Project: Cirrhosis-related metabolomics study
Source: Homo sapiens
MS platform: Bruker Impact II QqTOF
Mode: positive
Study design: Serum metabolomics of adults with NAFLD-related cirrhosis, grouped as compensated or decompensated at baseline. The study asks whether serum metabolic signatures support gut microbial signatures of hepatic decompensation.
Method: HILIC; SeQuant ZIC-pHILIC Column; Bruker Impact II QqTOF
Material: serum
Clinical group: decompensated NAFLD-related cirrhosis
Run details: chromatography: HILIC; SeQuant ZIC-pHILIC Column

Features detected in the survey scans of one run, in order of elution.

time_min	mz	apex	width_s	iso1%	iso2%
11.64	157.065	5.9e2	6	-	-
11.67	311.206	6.1e2	16	-	-
11.69	315.238	5.1e2	8	-	-
11.69	134.048	4.3e2	4	-	-
11.70	305.171	5.1e2	7	-	-
11.70	298.144	3.9e2	3	-	-
11.71	276.161	1.6e3	12	-	-
11.71	370.081	7.9e2	10	-	-
11.72	116.074	7.2e2	12	-	-
11.77	102.131	5.0e2	6	-	-
11.81	177.012	5.8e2	15	-	-
11.83	262.145	8.7e2	11	-	-
11.84	119.093	6.8e2	14	-	-
11.85	247.214	3.5e2	5	-	-
11.86	204.128	6.9e2	7	-	-
11.87	223.080	8.3e2	14	-	-
11.94	159.001	7.5e2	46	-	-
11.94	157.065	7.1e2	31	-	-
12.01	217.045	4.4e2	8	-	-
12.06	263.019	1.9e3	14	-	-
12.08	151.988	9.1e2	9	-	-
12.08	119.093	5.5e2	19	-	-
12.10	102.131	5.4e2	10	-	-
12.10	503.042	4.6e2	6	-	-
12.10	116.074	5.7e2	10	-	-
12.16	311.151	7.4e2	15	-	-
12.19	157.065	7.1e2	31	-	-
12.19	177.011	5.2e2	10	-	-
12.24	106.089	5.3e2	9	-	-
12.28	175.032	7.1e2	26	-	-
12.28	320.042	5.0e2	9	-	-
12.28	298.059	1.7e3	14	-	-
12.28	311.152	8.7e2	30	-	-
12.30	108.059	1.2e3	57	-	-
12.30	81.034	5.0e2	4	-	-
12.32	95.064	4.7e2	4	-	-
12.32	141.044	4.6e2	26	-	-
12.33	311.206	5.2e2	6	-	-
12.42	315.236	4.4e2	7	-	-
12.47	116.989	6.4e2	21	-	-
12.47	311.204	5.2e2	6	-	-
12.51	83.025	1.4e3	11	-	-
12.51	175.033	5.6e2	15	-	-
12.53	116.074	4.7e2	5	-	-
12.53	177.012	4.4e2	8	-	-
12.54	333.136	4.9e2	7	-	-
12.54	247.215	4.6e2	22	-	-
12.55	119.093	7.1e2	29	-	-
12.55	200.046	6.9e2	16	-	-
12.56	148.065	8.5e2	24	-	-
12.63	132.106	5.4e2	14	-	-
12.64	171.100	1.6e3	21	-	-
12.64	125.075	8.0e2	101	-	-
12.64	282.124	5.0e2	6	-	-
12.68	309.135	1.1e3	22	-	-
12.70	252.981	6.9e2	13	-	-
12.75	478.016	2.4e3	9	-	-
12.75	823.003	2.0e3	10	34	-
12.75	135.028	1.5e3	11	-	-
12.75	535.512	1.2e3	9	-	-
12.75	650.506	1.2e3	10	-	-
12.75	212.100	6.3e2	9	-	-
12.75	652.988	4.5e2	9	-	-
12.80	708.004	2.2e3	10	34	-
12.80	231.001	1.8e3	10	-	-
12.80	116.005	1.6e3	13	-	-
12.80	937.995	1.2e3	11	-	-
12.80	312.211	6.9e2	14	-	-
12.80	134.031	6.2e2	10	-	-
12.80	595.006	5.6e2	9	-	-
12.84	314.228	1.2e3	10	-	-
12.84	162.117	8.3e2	18	-	-
12.84	827.956	5.6e2	12	-	-
12.85	314.230	1.0e3	16	-	-
12.85	329.217	7.1e2	21	-	-
12.85	942.949	6.2e2	11	-	-
12.85	121.076	6.0e2	14	-	-
12.87	313.221	9.1e2	13	-	-
12.87	137.987	1.6e3	18	-	-
12.87	295.175	1.4e3	14	-	-
12.87	148.065	7.5e2	31	-	-
12.87	159.001	6.0e2	17	-	-
12.91	228.201	5.0e2	8	-	-
12.92	241.039	8.7e2	10	-	-
12.95	147.081	1.6e3	8	-	-
12.95	157.065	8.7e2	9	-	-
12.98	247.215	4.7e2	6	-	-
13.02	159.055	5.6e2	9	-	-
13.02	124.091	5.4e2	7	-	-
13.03	332.148	6.7e2	7	-	-
13.03	177.012	5.5e2	14	-	-
13.04	116.075	6.2e2	14	-	-
13.14	116.990	5.4e2	21	-	-
13.14	311.203	5.1e2	5	-	-
13.19	157.085	2.2e3	52	-	-
13.19	159.056	7.6e2	8	-	-
13.19	171.100	1.4e3	24	-	-
13.20	162.118	6.3e2	26	-	-
13.25	102.131	5.5e2	12	-	-
13.25	111.079	4.3e2	3	-	-
13.28	116.990	5.6e2	6	-	-
13.31	175.033	8.4e2	25	-	-
13.36	81.034	6.6e2	13	-	-
13.38	241.036	5.1e2	8	-	-
13.45	179.133	1.1e3	25	-	-
13.45	332.146	7.4e2	9	-	-
13.47	119.093	5.1e2	5	-	-
13.51	311.208	5.9e2	14	-	-
13.54	357.256	6.1e2	13	-	-
13.56	357.254	6.7e2	8	-	-
13.60	200.046	9.5e2	38	-	-
13.60	159.000	4.5e2	3	-	-
13.60	241.036	7.1e2	7	-	-
13.63	102.131	6.2e2	14	-	-
13.63	264.222	4.0e2	5	-	-
13.66	81.034	5.7e2	11	-	-
13.66	175.032	7.4e2	12	-	-
13.67	125.075	6.9e2	29	-	-
13.67	315.238	5.4e2	14	-	-
13.67	162.117	5.1e2	5	-	-
13.69	159.055	5.0e2	5	-	-
13.71	148.064	5.3e2	10	-	-
13.76	217.043	4.9e2	5	-	-
13.81	102.131	5.7e2	8	-	-
13.83	159.000	5.3e2	10	-	-
13.85	241.037	5.9e2	5	-	-
13.85	264.223	5.5e2	4	-	-
13.86	177.012	4.2e2	7	-	-
13.87	311.207	5.2e2	12	-	-
13.88	175.032	7.5e2	28	-	-
13.98	311.206	5.1e2	7	-	-
14.00	315.238	6.0e2	22	-	-
14.03	217.043	5.1e2	5	-	-
14.05	119.093	6.8e2	17	-	-
14.05	241.037	4.1e2	4	-	-
14.07	159.001	7.3e2	15	-	-
14.08	125.076	5.1e2	4	-	-
14.10	102.132	6.4e2	9	-	-
14.10	332.147	4.9e2	4	-	-
14.12	177.012	5.8e2	7	-	-
14.20	264.223	5.4e2	13	-	-
14.21	132.106	4.3e2	6	-	-
14.23	125.075	5.5e2	7	-	-
14.24	143.058	4.3e2	6	-	-
14.29	116.990	5.7e2	15	-	-
14.29	206.107	3.7e2	4	-	-
14.31	119.093	6.4e2	20	-	-
14.36	224.118	9.3e2	27	-	-
14.38	311.207	8.0e2	28	-	-
14.38	315.238	6.8e2	6	-	-
14.43	81.035	7.1e2	9	-	-
14.46	246.212	2.5e3	325	-	-
14.54	204.158	1.5e3	23	-	-
14.54	177.012	4.8e2	6	-	-
14.64	315.238	7.2e2	23	-	-
14.66	157.085	7.0e2	18	-	-
14.67	190.168	9.3e2	22	-	-
14.67	130.090	1.0e3	22	-	-
14.67	177.011	4.5e2	12	-	-
14.68	217.043	4.0e2	4	-	-
14.71	102.131	4.9e2	19	-	-
14.73	228.201	5.9e2	5	-	-
14.73	264.222	4.8e2	4	-	-
14.75	119.094	4.5e2	4	-	-
14.82	159.001	6.1e2	17	-	-
14.83	205.160	9.0e2	17	-	-
14.83	175.032	9.8e2	12	-	-
14.83	217.044	4.7e2	4	-	-
14.84	332.146	6.1e2	12	-	-
14.85	311.207	7.5e2	69	-	-
14.91	264.225	4.4e2	4	-	-
14.92	332.146	4.4e2	4	-	-
14.94	329.217	4.8e2	3	-	-
14.94	81.034	4.6e2	9	-	-
14.95	98.979	1.9e3	75	-	-
15.00	315.238	8.8e2	10	-	-
15.02	332.148	4.7e2	4	-	-
15.06	177.013	6.7e2	2	-	-
15.12	102.132	3.9e2	3	-	-
15.13	159.001	5.8e2	5	-	-
15.13	217.043	6.0e2	3	-	-
15.14	116.990	5.7e2	24	-	-
15.15	177.013	6.3e2	11	-	-
15.16	119.093	5.8e2	4	-	-
15.21	114.070	2.3e3	66	-	-
15.21	125.075	6.2e2	11	-	-
15.24	113.111	3.6e2	5	-	-
15.28	119.094	4.3e2	4	-	-
15.32	130.091	1.5e3	10	-	-
15.32	189.166	4.9e2	6	-	-
15.34	332.146	5.0e2	18	-	-
15.37	162.136	8.3e2	17	-	-
15.38	183.114	7.1e2	4	-	-
15.38	175.032	5.7e2	5	-	-
15.40	119.093	4.7e2	8	-	-
15.43	315.238	8.3e2	12	-	-
15.44	110.075	6.9e2	3	-	-
15.52	110.074	6.8e2	7	-	-
15.52	155.979	3.9e2	5	-	-
15.54	487.218	8.4e2	7	-	-
